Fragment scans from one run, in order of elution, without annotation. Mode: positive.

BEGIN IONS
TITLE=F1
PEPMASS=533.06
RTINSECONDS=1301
343.22 999
311.14 946
255.11 682
514.28 669
299.08 651
269.14 649
271.08 579
459.29 538
325.20 516
515.12 480
END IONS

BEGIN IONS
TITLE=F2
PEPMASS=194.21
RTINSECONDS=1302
194.13 999
194.51 152
177.20 41
175.11 37
135.19 25
133.28 22
153.19 19
149.38 14
175.93 11
165.07 10
END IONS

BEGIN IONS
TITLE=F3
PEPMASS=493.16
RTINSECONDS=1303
419.20 999
271.05 808
211.03 669
475.15 467
345.09 417
255.08 415
169.06 327
197.11 310
285.18 301
287.09 231
END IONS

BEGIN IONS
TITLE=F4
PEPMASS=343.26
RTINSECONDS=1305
254.95 999
211.07 544
309.07 223
255.38 85
211.50 40
END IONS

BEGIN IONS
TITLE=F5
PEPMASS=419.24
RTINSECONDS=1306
271.11 999
211.20 544
197.01 514
123.19 422
179.07 415
345.21 399
318.94 359
299.82 271
285.07 256
137.07 246
END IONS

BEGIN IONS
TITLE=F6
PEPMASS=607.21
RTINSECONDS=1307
271.12 999
269.04 961
311.13 878
251.16 737
571.39 685
589.27 664
197.13 613
445.25 571
399.09 558
475.22 543
END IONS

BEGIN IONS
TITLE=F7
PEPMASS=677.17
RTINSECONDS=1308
237.04 999
209.14 987
311.18 969
431.15 783
283.15 758
399.20 746
371.17 739
353.21 717
381.14 710
307.19 661
END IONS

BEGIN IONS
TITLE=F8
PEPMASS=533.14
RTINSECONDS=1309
515.28 999
253.12 598
459.16 567
329.19 536
255.10 524
497.27 460
325.11 393
385.18 381
445.09 353
403.22 344
END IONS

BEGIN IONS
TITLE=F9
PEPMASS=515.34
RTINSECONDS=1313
319.32 999
497.29 816
275.07 528
168.07 521
469.07 457
399.32 391
182.20 304
498.45 299
158.20 266
307.07 186
END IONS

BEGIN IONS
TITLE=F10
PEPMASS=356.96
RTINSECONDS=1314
209.07 999
357.19 919
283.12 478
339.13 399
311.11 200
264.95 189
125.39 181
271.07 178
269.14 169
193.20 166
END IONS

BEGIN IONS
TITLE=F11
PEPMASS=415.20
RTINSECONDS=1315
209.09 999
255.11 846
267.19 370
397.13 350
211.04 312
396.20 306
323.16 263
379.27 253
283.11 236
123.23 223
END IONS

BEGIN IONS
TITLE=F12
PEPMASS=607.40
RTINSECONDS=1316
385.26 999
345.21 876
403.23 674
311.16 659
399.25 587
590.35 585
477.15 541
271.05 511
329.18 485
589.34 459
END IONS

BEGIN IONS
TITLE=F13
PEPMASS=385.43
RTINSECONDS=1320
210.95 999
238.95 881
197.16 645
155.07 315
211.94 183
298.08 170
211.36 101
239.36 79
197.56 54
END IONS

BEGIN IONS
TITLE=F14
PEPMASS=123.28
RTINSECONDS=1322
123.30 999
95.61 12
121.46 10
96.02 1
END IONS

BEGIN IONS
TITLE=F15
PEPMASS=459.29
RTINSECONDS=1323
253.08 999
441.18 994
311.20 845
251.03 670
197.00 668
423.17 661
385.12 639
181.03 566
329.16 540
271.10 534
END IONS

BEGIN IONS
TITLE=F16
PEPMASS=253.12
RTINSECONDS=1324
217.07 999
195.19 305
181.07 245
183.07 122
194.06 95
217.52 77
END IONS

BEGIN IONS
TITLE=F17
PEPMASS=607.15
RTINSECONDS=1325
329.16 999
573.41 660
417.24 551
239.14 513
385.11 500
197.11 488
359.22 453
399.14 437
253.11 407
589.27 392
END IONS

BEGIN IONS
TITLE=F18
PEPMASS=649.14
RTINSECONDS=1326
251.10 999
369.13 840
329.16 750
459.21 725
254.07 583
415.17 561
517.11 504
312.20 476
269.04 436
583.20 432
END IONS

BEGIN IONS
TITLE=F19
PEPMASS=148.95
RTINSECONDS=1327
149.15 999
131.19 40
130.10 37
132.19 13
93.92 6
END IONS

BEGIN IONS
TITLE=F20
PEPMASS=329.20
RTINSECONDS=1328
179.07 999
270.20 898
197.07 618
312.20 576
123.19 511
181.07 420
137.07 207
179.50 105
270.62 90
197.46 43
END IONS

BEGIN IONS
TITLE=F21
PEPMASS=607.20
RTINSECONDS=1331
533.25 999
269.07 885
251.05 815
329.17 629
287.07 594
571.28 557
284.94 453
197.13 446
589.12 414
313.20 407
END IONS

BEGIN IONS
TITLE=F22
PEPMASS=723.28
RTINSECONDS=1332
255.10 999
311.15 895
387.08 893
313.12 869
285.09 741
600.94 707
295.13 694
441.13 694
253.10 679
361.05 638
END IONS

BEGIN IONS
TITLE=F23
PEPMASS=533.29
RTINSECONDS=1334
203.07 999
197.07 798
501.32 735
255.07 723
499.20 601
459.32 410
280.95 365
325.32 266
370.09 248
326.96 222
END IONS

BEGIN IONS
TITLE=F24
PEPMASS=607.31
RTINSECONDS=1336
269.19 999
349.10 667
575.20 631
393.11 598
345.19 593
329.22 557
271.09 533
255.06 522
265.04 497
414.20 479
END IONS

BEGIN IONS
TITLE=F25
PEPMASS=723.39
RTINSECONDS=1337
533.24 999
311.06 831
403.12 642
346.97 622
385.12 594
265.02 591
443.20 585
401.24 577
427.19 543
649.28 516
END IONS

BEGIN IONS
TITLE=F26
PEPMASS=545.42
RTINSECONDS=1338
385.18 999
339.21 940
209.07 930
526.18 871
267.12 831
471.22 653
325.14 587
397.24 579
297.14 513
511.19 501
END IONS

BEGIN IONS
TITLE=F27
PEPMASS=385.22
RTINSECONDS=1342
253.07 999
351.29 715
341.19 452
343.08 286
251.20 262
123.44 219
351.56 217
253.46 101
341.56 40
END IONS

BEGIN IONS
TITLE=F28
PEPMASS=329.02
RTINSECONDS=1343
253.03 999
329.17 943
251.98 864
311.13 861
250.90 601
255.10 589
310.26 471
197.16 467
174.98 466
177.07 343
END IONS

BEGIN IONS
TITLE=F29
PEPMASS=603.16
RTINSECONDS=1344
339.20 999
255.06 964
267.12 928
529.20 925
269.09 866
341.12 788
455.25 752
385.22 695
311.12 678
424.56 571
END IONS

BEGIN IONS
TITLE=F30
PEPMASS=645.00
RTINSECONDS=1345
325.19 999
439.27 607
478.20 582
531.20 560
251.09 555
255.16 543
395.45 537
383.29 516
253.20 508
327.32 505
END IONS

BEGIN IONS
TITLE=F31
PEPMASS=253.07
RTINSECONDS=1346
177.01 999
175.02 898
99.40 402
177.42 103
175.43 87
99.81 35
END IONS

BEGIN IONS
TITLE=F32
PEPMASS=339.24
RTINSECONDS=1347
265.07 999
221.07 863
223.32 388
123.32 343
281.07 328
238.07 178
221.48 90
265.51 87
223.70 34
END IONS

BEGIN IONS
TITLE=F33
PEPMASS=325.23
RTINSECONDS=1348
267.07 999
281.07 573
227.94 290
307.32 261
251.20 140
267.49 114
266.06 107
281.47 58
END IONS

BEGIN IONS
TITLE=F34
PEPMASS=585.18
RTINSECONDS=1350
479.13 999
283.06 819
553.14 787
323.08 739
295.07 694
490.32 684
339.20 682
319.15 655
181.20 628
249.07 601
END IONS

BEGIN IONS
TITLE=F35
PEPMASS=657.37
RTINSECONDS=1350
497.20 999
321.07 924
271.03 743
295.15 736
341.03 639
338.07 594
397.21 570
630.82 566
323.17 536
360.95 533
END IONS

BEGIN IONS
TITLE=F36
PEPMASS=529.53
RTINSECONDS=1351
511.25 999
209.04 969
223.06 729
251.07 686
267.15 654
283.17 584
311.09 539
381.17 501
307.09 442
271.23 405
END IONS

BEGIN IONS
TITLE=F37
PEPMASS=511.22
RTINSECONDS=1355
438.07 999
179.07 320
283.19 318
405.20 268
342.95 210
481.32 200
255.07 188
438.47 125
206.94 124
151.07 85
END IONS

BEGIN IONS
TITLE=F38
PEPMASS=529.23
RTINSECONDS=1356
511.21 999
181.15 930
251.07 904
325.14 879
283.16 865
267.07 796
209.06 795
483.18 787
455.18 770
177.19 698
END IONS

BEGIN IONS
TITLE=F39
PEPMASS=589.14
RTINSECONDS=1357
271.07 999
515.22 961
341.13 617
383.21 570
459.29 541
313.17 538
267.06 493
295.16 468
251.14 419
283.07 386
END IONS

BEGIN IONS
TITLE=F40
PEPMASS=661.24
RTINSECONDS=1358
627.29 999
313.29 780
341.18 689
439.29 618
373.19 570
381.11 568
211.03 563
349.16 519
197.07 499
282.96 490
END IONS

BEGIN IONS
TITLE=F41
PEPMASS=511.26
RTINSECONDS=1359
392.95 999
267.95 284
247.07 206
397.07 164
153.07 155
393.36 117
327.32 113
311.31 82
484.69 76
295.17 39
END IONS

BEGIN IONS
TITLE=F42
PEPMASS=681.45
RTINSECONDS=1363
345.12 999
309.17 899
649.24 835
255.07 819
197.07 768
237.07 765
329.08 662
533.15 628
223.03 618
663.02 614
END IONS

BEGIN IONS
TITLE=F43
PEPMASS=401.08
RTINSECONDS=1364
327.14 999
313.19 736
271.02 698
383.17 412
253.19 278
178.17 278
382.28 269
312.15 229
363.20 213
264.07 201
END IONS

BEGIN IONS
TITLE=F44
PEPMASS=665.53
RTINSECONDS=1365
385.23 999
295.18 951
311.19 821
477.20 618
285.20 606
533.30 542
461.16 517
255.12 462
535.18 447
357.16 418
END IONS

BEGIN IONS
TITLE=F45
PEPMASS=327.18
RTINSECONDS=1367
123.20 999
269.20 471
133.32 362
123.62 120
269.60 53
END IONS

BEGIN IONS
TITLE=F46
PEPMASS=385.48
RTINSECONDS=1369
311.07 999
269.07 172
311.47 121
197.07 64
137.20 43
END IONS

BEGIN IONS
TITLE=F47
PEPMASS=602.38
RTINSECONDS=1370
419.11 999
466.06 980
329.09 534
347.07 305
228.03 208
300.09 178
282.03 178
466.43 178
419.46 171
467.02 106
END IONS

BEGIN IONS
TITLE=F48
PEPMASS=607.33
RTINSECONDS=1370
488.07 999
457.08 326
488.43 174
489.01 115
457.44 53
458.09 49
END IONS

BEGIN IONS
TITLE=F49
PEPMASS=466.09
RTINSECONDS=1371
419.08 999
329.13 353
347.06 251
228.04 216
300.08 208
419.45 149
282.03 123
329.48 63
401.01 63
347.42 44
END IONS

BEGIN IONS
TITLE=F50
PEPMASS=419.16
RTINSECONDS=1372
282.01 999
300.08 357
228.01 252
181.07 246
329.11 178
282.38 150
401.05 131
372.09 127
347.09 74
127.21 66
END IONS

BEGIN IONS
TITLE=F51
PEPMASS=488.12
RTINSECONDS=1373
441.06 999
369.06 137
441.45 126
457.11 120
441.94 36
338.09 33
END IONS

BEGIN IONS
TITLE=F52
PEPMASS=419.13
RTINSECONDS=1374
282.06 999
300.07 413
181.11 337
227.98 230
372.12 187
329.09 170
282.45 131
347.05 106
401.02 100
127.29 53
END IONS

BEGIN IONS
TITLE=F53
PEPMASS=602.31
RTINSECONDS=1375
419.07 999
466.09 928
329.08 508
227.97 269
282.04 213
347.06 204
300.04 192
419.44 150
466.48 147
467.05 118
END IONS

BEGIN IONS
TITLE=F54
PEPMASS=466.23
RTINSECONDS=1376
419.10 999
329.07 521
347.07 302
300.07 225
228.02 206
282.06 153
419.51 111
401.03 96
329.46 65
420.08 48
END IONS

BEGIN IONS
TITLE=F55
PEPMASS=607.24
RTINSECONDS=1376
488.05 999
457.09 286
489.03 171
488.44 135
457.99 58
457.48 40
END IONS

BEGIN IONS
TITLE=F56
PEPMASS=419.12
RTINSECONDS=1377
282.08 999
300.03 348
228.03 273
181.07 229
329.10 200
372.05 148
401.02 147
282.50 119
347.08 79
253.02 71
END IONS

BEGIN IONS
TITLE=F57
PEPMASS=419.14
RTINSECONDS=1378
282.04 999
300.03 447
227.99 387
181.08 337
329.09 211
372.07 206
401.03 118
282.47 108
347.04 83
253.12 68
END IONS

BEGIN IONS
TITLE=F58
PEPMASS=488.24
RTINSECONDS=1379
441.08 999
369.07 267
457.06 163
441.53 116
END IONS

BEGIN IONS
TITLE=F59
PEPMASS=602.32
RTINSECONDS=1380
419.10 999
466.07 827
329.10 626
347.07 290
300.05 246
228.01 210
282.06 209
420.14 123
419.52 119
466.50 119
END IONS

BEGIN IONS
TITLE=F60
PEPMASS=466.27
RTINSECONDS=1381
419.07 999
329.05 265
227.97 202
347.06 200
300.06 134
419.49 104
448.19 73
213.07 71
282.07 70
449.20 69
END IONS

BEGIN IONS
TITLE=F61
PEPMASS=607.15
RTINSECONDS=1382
488.09 999
457.07 324
197.08 116
489.12 110
311.17 107
488.53 105
533.32 77
385.15 69
369.09 68
271.15 57
END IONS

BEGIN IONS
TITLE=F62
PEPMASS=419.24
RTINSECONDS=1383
282.03 999
300.04 543
228.04 500
329.02 326
181.07 254
401.04 227
372.08 211
347.01 156
282.45 106
228.61 77
END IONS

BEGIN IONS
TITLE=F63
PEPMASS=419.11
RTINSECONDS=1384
282.02 999
181.05 921
228.03 461
329.15 387
300.01 316
372.14 310
253.18 265
401.07 256
347.20 196
257.98 180
END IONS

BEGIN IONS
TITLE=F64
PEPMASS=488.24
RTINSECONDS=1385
369.08 999
441.03 412
369.59 126
370.07 93
394.07 39
338.03 38
250.07 31
END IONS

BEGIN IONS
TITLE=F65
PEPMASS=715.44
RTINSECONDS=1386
567.27 999
237.09 899
345.12 738
409.06 698
425.27 694
251.06 666
365.09 660
569.21 653
411.32 629
494.13 611
END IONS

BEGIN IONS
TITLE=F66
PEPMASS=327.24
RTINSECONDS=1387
250.98 999
327.16 253
174.97 223
309.12 156
99.48 134
133.34 131
113.42 121
267.04 119
197.10 87
264.95 75
END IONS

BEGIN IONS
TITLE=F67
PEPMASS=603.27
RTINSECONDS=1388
347.08 999
300.07 668
466.07 348
246.05 309
419.06 140
348.05 137
301.10 117
347.55 99
227.99 81
300.48 80
END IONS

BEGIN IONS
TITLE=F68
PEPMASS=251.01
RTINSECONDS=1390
175.01 999
99.45 150
175.37 123
END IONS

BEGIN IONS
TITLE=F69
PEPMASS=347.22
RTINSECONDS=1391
300.08 999
246.05 516
127.25 128
301.07 122
300.54 89
253.11 81
181.01 66
246.47 53
END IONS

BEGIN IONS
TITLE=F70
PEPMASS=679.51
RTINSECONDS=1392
267.11 999
489.21 872
533.21 861
329.10 778
325.07 737
357.20 663
632.06 608
399.12 607
397.08 572
324.20 566
END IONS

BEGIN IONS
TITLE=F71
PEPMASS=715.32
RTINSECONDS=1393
641.32 999
427.26 690
225.13 668
345.17 624
359.15 611
399.23 597
329.13 577
341.12 545
697.39 540
351.17 510
END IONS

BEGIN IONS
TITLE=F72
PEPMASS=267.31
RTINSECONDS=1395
193.07 999
183.94 830
209.95 766
137.19 383
193.53 72
184.38 40
END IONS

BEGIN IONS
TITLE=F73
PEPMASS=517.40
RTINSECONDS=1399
443.15 999
283.11 606
237.12 581
271.15 579
197.10 565
267.03 546
309.22 546
195.15 544
269.09 487
295.11 478
END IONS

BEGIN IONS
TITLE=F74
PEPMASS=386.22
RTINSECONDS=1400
311.15 999
255.10 980
197.10 379
177.14 340
327.14 323
237.06 282
281.07 260
279.18 259
225.10 258
181.11 252
END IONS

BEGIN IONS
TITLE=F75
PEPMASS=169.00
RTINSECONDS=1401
109.36 999
151.09 491
123.33 309
109.71 162
141.40 150
110.30 130
95.45 117
122.40 85
169.07 85
157.19 85
END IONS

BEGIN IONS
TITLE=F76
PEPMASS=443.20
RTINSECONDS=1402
255.20 999
251.19 650
363.19 546
252.20 413
252.92 159
255.66 81
251.64 49
363.64 40
END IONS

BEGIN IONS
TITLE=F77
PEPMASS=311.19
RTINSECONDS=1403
237.11 999
155.32 638
252.95 445
237.32 155
155.76 57
237.54 57
251.04 54
END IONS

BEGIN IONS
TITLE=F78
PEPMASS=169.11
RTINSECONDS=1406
109.40 999
123.33 564
151.17 344
141.20 186
109.79 171
169.09 151
110.43 145
127.12 88
124.30 86
150.10 75
END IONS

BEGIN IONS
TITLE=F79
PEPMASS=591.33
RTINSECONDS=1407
295.12 999
555.24 808
179.11 712
329.13 680
271.11 585
383.13 570
357.09 515
311.06 484
253.07 448
197.09 445
END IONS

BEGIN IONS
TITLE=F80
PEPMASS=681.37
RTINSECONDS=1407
345.18 999
359.18 825
251.12 711
285.04 557
254.99 510
329.16 502
211.10 437
403.22 386
385.10 370
399.18 364
END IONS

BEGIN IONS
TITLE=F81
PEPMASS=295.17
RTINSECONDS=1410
237.07 999
238.20 454
179.20 429
235.07 420
123.32 172
237.51 79
238.62 49
235.50 48
END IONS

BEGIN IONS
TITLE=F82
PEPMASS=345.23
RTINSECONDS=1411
197.32 999
271.07 927
212.07 427
197.73 98
271.50 87
212.45 35
END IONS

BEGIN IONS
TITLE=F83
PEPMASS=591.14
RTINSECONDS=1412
271.04 999
517.21 859
329.11 824
197.13 726
295.18 689
311.21 492
239.06 395
503.26 337
211.14 313
573.37 294
END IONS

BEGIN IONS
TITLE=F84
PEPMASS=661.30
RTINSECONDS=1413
309.22 999
441.21 956
251.10 921
625.23 752
629.35 588
267.09 552
517.42 548
626.22 532
643.47 531
307.07 506
END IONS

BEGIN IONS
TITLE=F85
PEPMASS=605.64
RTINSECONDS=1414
267.09 999
339.32 574
253.06 494
179.09 473
457.20 447
531.18 425
311.08 402
326.12 394
211.07 391
341.31 372
END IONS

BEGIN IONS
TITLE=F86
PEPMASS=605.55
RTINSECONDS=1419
327.23 999
181.15 949
587.29 940
255.02 911
325.29 878
383.16 845
569.20 734
445.31 694
267.04 694
586.32 676
END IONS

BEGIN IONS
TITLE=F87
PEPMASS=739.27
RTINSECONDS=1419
255.17 999
383.13 954
401.22 833
549.37 823
403.18 758
431.18 672
497.21 656
327.20 649
651.15 628
329.20 619
END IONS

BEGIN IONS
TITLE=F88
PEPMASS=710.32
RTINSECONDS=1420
285.07 999
341.32 950
651.19 948
607.20 804
445.11 769
283.06 680
355.09 661
311.19 646
211.13 611
313.19 609
END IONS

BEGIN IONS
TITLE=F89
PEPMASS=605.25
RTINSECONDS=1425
218.70 999
226.95 767
271.03 708
383.19 673
586.19 652
413.46 650
371.24 629
287.26 626
209.27 616
183.14 606
END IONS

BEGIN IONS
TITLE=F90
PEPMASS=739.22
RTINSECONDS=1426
343.11 999
325.09 981
419.21 933
311.09 829
295.15 781
607.32 728
530.07 701
551.23 694
267.16 675
369.18 657
END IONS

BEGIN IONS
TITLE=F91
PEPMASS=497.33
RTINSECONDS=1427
479.17 999
439.11 440
153.28 376
437.21 340
311.10 325
383.07 312
251.06 310
183.20 302
293.10 301
295.30 290
END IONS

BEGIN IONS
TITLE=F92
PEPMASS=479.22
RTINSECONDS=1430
169.13 999
291.44 919
290.95 912
219.45 724
356.95 667
461.20 397
391.32 368
259.32 351
186.20 332
396.32 192
END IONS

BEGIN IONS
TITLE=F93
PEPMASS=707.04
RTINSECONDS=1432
269.20 999
369.25 930
367.28 891
251.12 860
385.16 800
295.15 784
423.35 779
271.12 728
221.15 719
255.08 696
END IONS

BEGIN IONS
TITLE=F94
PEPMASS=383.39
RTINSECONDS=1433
383.21 999
325.15 578
365.10 315
383.58 308
323.14 300
223.05 257
250.14 241
236.98 239
123.43 233
251.17 225
END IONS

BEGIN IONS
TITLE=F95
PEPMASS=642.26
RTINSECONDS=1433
339.22 999
271.16 810
211.13 790
251.09 768
429.20 701
337.21 667
285.11 566
345.19 498
493.13 497
419.25 483
END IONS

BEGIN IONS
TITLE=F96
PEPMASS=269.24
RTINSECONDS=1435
181.07 999
211.07 395
181.55 113
211.44 36
END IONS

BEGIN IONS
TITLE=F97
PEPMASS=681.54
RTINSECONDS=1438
211.22 999
614.23 904
509.20 900
345.25 795
325.08 746
279.03 732
251.09 701
551.36 697
535.29 645
431.20 613
END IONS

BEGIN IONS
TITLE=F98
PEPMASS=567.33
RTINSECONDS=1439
271.11 999
493.20 796
419.20 622
225.05 564
211.02 494
475.15 451
531.40 395
235.19 378
549.42 373
285.17 373
END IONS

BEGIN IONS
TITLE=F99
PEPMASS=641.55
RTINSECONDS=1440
419.23 999
601.32 947
267.05 871
623.34 749
279.07 691
309.32 590
641.29 587
567.32 579
453.19 575
255.16 543
END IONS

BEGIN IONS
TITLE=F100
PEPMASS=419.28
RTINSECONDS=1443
197.07 999
284.07 585
284.95 372
197.47 124
284.44 54
END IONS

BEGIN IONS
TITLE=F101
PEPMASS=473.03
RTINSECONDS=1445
455.24 999
385.23 596
325.22 542
283.11 458
313.17 445
237.09 426
208.95 420
267.07 409
253.12 381
454.22 378
END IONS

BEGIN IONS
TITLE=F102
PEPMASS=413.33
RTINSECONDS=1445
395.23 999
209.07 970
283.02 674
394.31 563
223.07 495
397.20 427
377.20 422
239.03 388
325.13 376
366.24 375
END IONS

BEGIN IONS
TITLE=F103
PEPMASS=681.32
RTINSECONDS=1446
255.14 999
415.23 888
607.31 794
293.20 636
327.20 587
343.31 573
407.20 514
311.24 508
271.10 500
353.10 500
END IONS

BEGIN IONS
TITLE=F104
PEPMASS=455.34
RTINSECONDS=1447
382.70 999
437.45 964
360.95 540
404.20 474
261.09 334
165.19 284
227.95 267
339.08 234
403.20 204
181.07 192
END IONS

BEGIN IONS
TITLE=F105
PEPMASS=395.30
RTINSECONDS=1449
343.32 999
348.45 810
145.20 675
263.07 561
308.19 434
343.71 109
348.83 97
377.32 91
234.07 83
263.46 69
END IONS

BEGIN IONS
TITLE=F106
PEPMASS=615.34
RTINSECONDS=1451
597.30 999
353.13 890
255.15 874
311.13 870
397.12 790
385.10 696
309.16 693
551.28 622
471.17 615
181.07 610
END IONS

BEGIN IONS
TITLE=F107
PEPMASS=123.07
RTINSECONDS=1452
123.32 999
82.06 1
96.05 1
END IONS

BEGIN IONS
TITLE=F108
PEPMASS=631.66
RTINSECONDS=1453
237.07 999
351.25 758
311.13 657
459.69 651
469.20 613
370.10 578
428.21 559
251.10 557
321.20 553
252.71 541
END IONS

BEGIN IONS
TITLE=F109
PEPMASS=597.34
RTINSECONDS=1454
437.20 999
597.22 890
579.33 597
457.07 356
468.70 182
597.60 131
437.58 115
579.68 55
END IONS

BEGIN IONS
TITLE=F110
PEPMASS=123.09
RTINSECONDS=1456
123.31 999
95.94 1
94.92 1
END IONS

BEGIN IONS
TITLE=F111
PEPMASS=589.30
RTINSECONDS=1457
515.18 999
323.17 899
329.22 724
311.06 694
571.31 693
367.18 679
255.14 495
327.25 418
397.20 411
435.18 395
END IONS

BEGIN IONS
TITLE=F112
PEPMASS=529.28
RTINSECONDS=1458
267.16 999
339.22 751
511.26 557
397.12 547
283.11 506
369.25 494
311.02 486
207.11 424
209.23 396
221.07 379
END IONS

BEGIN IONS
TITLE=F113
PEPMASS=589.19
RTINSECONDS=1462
341.17 999
293.12 815
235.06 798
571.11 779
443.10 616
329.23 594
537.07 586
192.98 580
503.19 557
314.31 550
END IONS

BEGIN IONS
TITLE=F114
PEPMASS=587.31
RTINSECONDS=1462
341.08 999
381.16 835
208.99 703
309.20 653
383.18 587
248.07 575
211.03 521
283.08 512
473.19 507
569.22 498
END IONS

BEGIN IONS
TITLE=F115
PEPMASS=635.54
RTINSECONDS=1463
371.24 999
285.15 655
271.07 587
599.20 508
283.13 503
237.20 468
209.17 467
561.30 429
445.30 389
221.18 384
END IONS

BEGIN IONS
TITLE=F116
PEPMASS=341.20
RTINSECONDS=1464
197.07 999
280.95 558
295.07 458
268.07 260
253.07 246
323.07 176
197.49 118
281.35 69
295.44 45
END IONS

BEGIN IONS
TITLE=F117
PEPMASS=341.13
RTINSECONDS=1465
209.07 999
180.95 953
267.07 900
177.20 564
181.33 113
267.47 112
209.46 112
177.55 51
END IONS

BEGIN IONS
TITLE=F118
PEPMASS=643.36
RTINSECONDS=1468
267.04 999
325.02 864
263.32 712
592.08 656
339.30 621
385.20 614
528.20 495
269.95 490
471.17 431
209.00 417
END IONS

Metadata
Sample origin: Heteropterys umbellata
Mass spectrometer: Amazon SL (Bruker Daltonics amaZon series)
This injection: method: LC-MS/MS positive ESI, C18, ion trap; material: leaves; setting: Minas Gerais, Brazil; extract: ethanol-water (4:1)
Study: Heteropterys umbellata (Malpighiaceae) plant extracts
